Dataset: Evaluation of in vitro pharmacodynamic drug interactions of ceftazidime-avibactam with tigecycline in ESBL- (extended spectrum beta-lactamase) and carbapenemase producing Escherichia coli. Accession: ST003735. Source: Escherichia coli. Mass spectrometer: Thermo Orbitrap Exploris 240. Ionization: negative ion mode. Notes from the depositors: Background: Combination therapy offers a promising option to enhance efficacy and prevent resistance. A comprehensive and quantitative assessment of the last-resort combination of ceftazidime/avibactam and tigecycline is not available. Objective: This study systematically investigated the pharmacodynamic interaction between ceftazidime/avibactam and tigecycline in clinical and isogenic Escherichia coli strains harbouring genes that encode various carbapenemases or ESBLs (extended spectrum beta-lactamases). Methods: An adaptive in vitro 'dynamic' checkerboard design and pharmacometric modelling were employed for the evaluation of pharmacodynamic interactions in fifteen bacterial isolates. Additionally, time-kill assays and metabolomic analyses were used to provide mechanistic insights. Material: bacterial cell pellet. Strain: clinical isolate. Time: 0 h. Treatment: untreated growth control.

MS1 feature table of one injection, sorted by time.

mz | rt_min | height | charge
132.0568 | 0.66 | 1.1e6 | -
107.0364 | 0.66 | 1.0e6 | -
107.0445 | 0.66 | 9.0e5 | -
124.0517 | 0.66 | 7.7e5 | -
130.0412 | 0.66 | 7.6e5 | -
120.0568 | 0.66 | 7.0e5 | -
133.0521 | 0.66 | 6.9e5 | -
118.0412 | 0.66 | 6.6e5 | -
171.0678 | 0.66 | 6.0e5 | -
157.0521 | 0.66 | 5.7e5 | -
131.0364 | 0.66 | 5.5e5 | -
92.0255 | 0.66 | 5.4e5 | -
147.0678 | 0.66 | 5.1e5 | -
159.0678 | 0.66 | 5.0e5 | -
68.0142 | 0.66 | 4.6e5 | -
148.0518 | 0.66 | 4.2e5 | -
163.0625 | 0.66 | 4.0e5 | -
105.0459 | 0.66 | 3.8e5 | -
144.0569 | 0.66 | 3.2e5 | -
96.0568 | 0.66 | 3.2e5 | -
65.9986 | 0.66 | 3.1e5 | -
82.0299 | 0.66 | 3.1e5 | -
67.0302 | 0.66 | 3.1e5 | -
136.0517 | 0.66 | 3.0e5 | -
173.0835 | 0.66 | 2.8e5 | -
134.0361 | 0.66 | 2.8e5 | -
110.0361 | 0.66 | 2.7e5 | -
97.0408 | 0.66 | 2.6e5 | -
121.0521 | 0.66 | 2.5e5 | -
172.0630 | 0.66 | 2.5e5 | -
175.0627 | 0.66 | 2.1e5 | -
134.0725 | 0.66 | 2.1e5 | -
673.5113 | 0.66 | 2.0e5 | -
177.0784 | 0.66 | 1.9e5 | -
200.0943 | 0.66 | 1.8e5 | -
107.0382 | 0.66 | 1.7e5 | -
189.0784 | 0.66 | 1.5e5 | -
674.5150 | 0.66 | 1.5e5 | -
69.0095 | 0.66 | 7.9e4 | -
70.8380 | 0.67 | 9.9e5 | -
683.5405 | 0.67 | 8.0e5 | 1
101.0609 | 0.67 | 7.6e5 | -
609.5573 | 0.67 | 6.8e5 | 1
489.2778 | 0.67 | 4.6e5 | 1
70.9495 | 0.67 | 4.2e5 | -
485.0690 | 0.67 | 3.2e5 | -
641.0905 | 0.67 | 2.4e5 | -
626.5480 | 0.67 | 1.8e5 | -
149.0097 | 0.67 | 1.3e5 | -
239.1291 | 0.67 | 8.3e4 | -
165.0410 | 0.68 | 2.1e6 | -
313.0788 | 0.68 | 1.6e6 | -
567.5107 | 0.68 | 1.3e6 | 1
727.5664 | 0.68 | 1.2e6 | 1
651.6046 | 0.68 | 9.8e5 | 1
569.4725 | 0.68 | 7.0e5 | 1
581.5264 | 0.68 | 6.9e5 | 1
701.5297 | 0.68 | 6.7e5 | 1
705.5973 | 0.68 | 4.7e5 | 1
66.1720 | 0.68 | 4.7e5 | -
625.5048 | 0.68 | 4.5e5 | 1
651.5199 | 0.68 | 3.2e5 | 1
352.2135 | 0.68 | 3.0e5 | -
726.5586 | 0.68 | 2.8e5 | -
609.5213 | 0.68 | 2.8e5 | -
653.5330 | 0.68 | 2.6e5 | 1
409.3118 | 0.68 | 2.3e5 | -
69.2867 | 0.68 | 2.3e5 | -
315.0758 | 0.68 | 2.2e5 | -
166.0406 | 0.68 | 2.1e5 | -
572.5007 | 0.68 | 1.7e5 | -
680.5399 | 0.68 | 1.7e5 | -
235.1215 | 0.68 | 1.5e5 | -
679.5507 | 0.68 | 1.5e5 | -
167.0379 | 0.68 | 1.4e5 | -
444.3698 | 0.68 | 1.4e5 | -
665.5836 | 0.68 | 1.4e5 | -
713.5508 | 0.68 | 1.4e5 | -
563.5527 | 0.68 | 1.3e5 | -
507.4782 | 0.68 | 1.2e5 | -
667.5461 | 0.68 | 9.2e4 | -
409.4057 | 0.69 | 1.7e6 | 1
451.4524 | 0.69 | 1.4e6 | 1
493.4993 | 0.69 | 1.1e6 | 1
310.2754 | 0.69 | 1.0e6 | 1
428.3750 | 0.69 | 8.5e5 | 1
366.3383 | 0.69 | 8.0e5 | 1
396.2187 | 0.69 | 6.5e5 | 1
535.5461 | 0.69 | 6.2e5 | 1
491.4836 | 0.69 | 6.0e5 | 1
507.5147 | 0.69 | 6.0e5 | 1
449.4368 | 0.69 | 5.9e5 | 1
465.4680 | 0.69 | 5.8e5 | 1
186.0787 | 0.69 | 5.4e5 | -
351.3272 | 0.69 | 3.7e5 | -
577.5929 | 0.69 | 3.6e5 | 1
198.0787 | 0.69 | 3.5e5 | -
485.4216 | 0.69 | 3.4e5 | -
351.2332 | 0.69 | 3.3e5 | -
549.5616 | 0.69 | 3.2e5 | 1
386.3281 | 0.69 | 2.9e5 | -
443.2479 | 0.69 | 2.9e5 | -
396.3489 | 0.69 | 2.9e5 | -
471.4424 | 0.69 | 2.8e5 | -
598.5164 | 0.69 | 2.6e5 | -
539.4795 | 0.69 | 2.6e5 | 1
591.6085 | 0.69 | 2.6e5 | -
533.5305 | 0.69 | 2.5e5 | 1
352.3227 | 0.69 | 2.2e5 | -
328.2861 | 0.69 | 2.2e5 | -
122.0361 | 0.69 | 2.1e5 | -
481.3324 | 0.69 | 2.1e5 | -
296.2596 | 0.69 | 2.1e5 | -
513.4893 | 0.69 | 2.1e5 | -
575.5771 | 0.69 | 2.0e5 | -
412.3801 | 0.69 | 1.9e5 | -
443.4111 | 0.69 | 1.8e5 | -
435.4212 | 0.69 | 1.7e5 | -
387.3488 | 0.69 | 1.7e5 | -
338.3070 | 0.69 | 1.7e5 | -
209.1549 | 0.69 | 1.6e5 | -
555.5357 | 0.69 | 1.5e5 | -
463.4525 | 0.69 | 1.5e5 | -
617.6242 | 0.69 | 1.4e5 | -
81.0459 | 0.69 | 1.4e5 | -
452.3749 | 0.69 | 1.4e5 | -
578.5267 | 0.69 | 1.4e5 | -
370.3332 | 0.69 | 1.4e5 | -
485.4577 | 0.69 | 1.2e5 | -
725.5516 | 0.69 | 1.2e5 | -
527.4684 | 0.69 | 1.2e5 | -
873.6214 | 0.69 | 1.2e5 | -
487.4369 | 0.69 | 1.1e5 | -
479.4836 | 0.69 | 1.1e5 | -
639.5685 | 0.69 | 1.0e5 | -
601.5249 | 0.69 | 1.0e5 | -
633.6548 | 0.69 | 9.9e4 | -
505.4994 | 0.69 | 9.6e4 | -
543.4644 | 0.69 | 9.5e4 | -
483.4062 | 0.69 | 8.5e4 | -
242.1764 | 0.70 | 1.9e6 | 1
250.1451 | 0.70 | 1.5e6 | 1
233.1913 | 0.70 | 1.4e6 | 1
407.3900 | 0.70 | 1.3e6 | 1
365.3431 | 0.70 | 1.3e6 | 1
157.1236 | 0.70 | 1.3e6 | 1
423.4214 | 0.70 | 8.5e5 | 1
419.2305 | 0.70 | 7.3e5 | -
403.2356 | 0.70 | 6.1e5 | 1
372.3124 | 0.70 | 4.7e5 | -
619.6398 | 0.70 | 3.0e5 | 1
426.3596 | 0.70 | 2.9e5 | -
393.3746 | 0.70 | 2.4e5 | -
401.3643 | 0.70 | 2.3e5 | -
167.0715 | 0.70 | 2.1e5 | -
410.3284 | 0.70 | 2.1e5 | -
465.4315 | 0.70 | 1.9e5 | -
414.3595 | 0.70 | 1.9e5 | -
437.4366 | 0.70 | 1.8e5 | -
395.2632 | 0.70 | 1.6e5 | -
661.6861 | 0.70 | 1.6e5 | -
459.3694 | 0.70 | 1.5e5 | -
181.0873 | 0.70 | 1.4e5 | -
282.2440 | 0.70 | 1.4e5 | -
501.4158 | 0.70 | 1.3e5 | -
441.3955 | 0.70 | 1.2e5 | -
445.3903 | 0.70 | 1.2e5 | -
511.4483 | 0.70 | 1.1e5 | -
441.3590 | 0.70 | 1.0e5 | -
323.2958 | 0.71 | 2.0e6 | 1
381.3745 | 0.71 | 1.2e6 | 1
417.3228 | 0.71 | 8.6e5 | 1
408.2146 | 0.71 | 5.7e5 | -
320.1618 | 0.71 | 4.9e5 | -
412.3439 | 0.71 | 4.9e5 | -
406.2354 | 0.71 | 4.8e5 | 1
415.3071 | 0.71 | 3.4e5 | 1
262.1814 | 0.71 | 3.0e5 | -
223.1341 | 0.71 | 2.9e5 | -
381.2477 | 0.71 | 2.4e5 | -
442.3908 | 0.71 | 2.4e5 | -
417.2512 | 0.71 | 2.1e5 | -
423.3849 | 0.71 | 2.0e5 | -
384.3491 | 0.71 | 2.0e5 | -
848.5339 | 0.71 | 1.9e5 | -
429.3589 | 0.71 | 1.5e5 | -
417.3592 | 0.71 | 1.5e5 | -
301.2750 | 0.71 | 1.5e5 | -
700.5645 | 0.71 | 1.2e5 | -
421.2272 | 0.72 | 2.1e6 | 1
420.2510 | 0.72 | 1.5e6 | 1
453.3955 | 0.72 | 8.6e5 | 1
389.2916 | 0.72 | 8.5e5 | 1
349.2423 | 0.72 | 8.0e5 | -
298.1661 | 0.72 | 6.1e5 | -
437.2412 | 0.72 | 5.2e5 | -
317.1395 | 0.72 | 5.0e5 | -
359.3172 | 0.72 | 2.8e5 | -
381.3381 | 0.72 | 2.6e5 | -
387.2760 | 0.72 | 2.4e5 | -
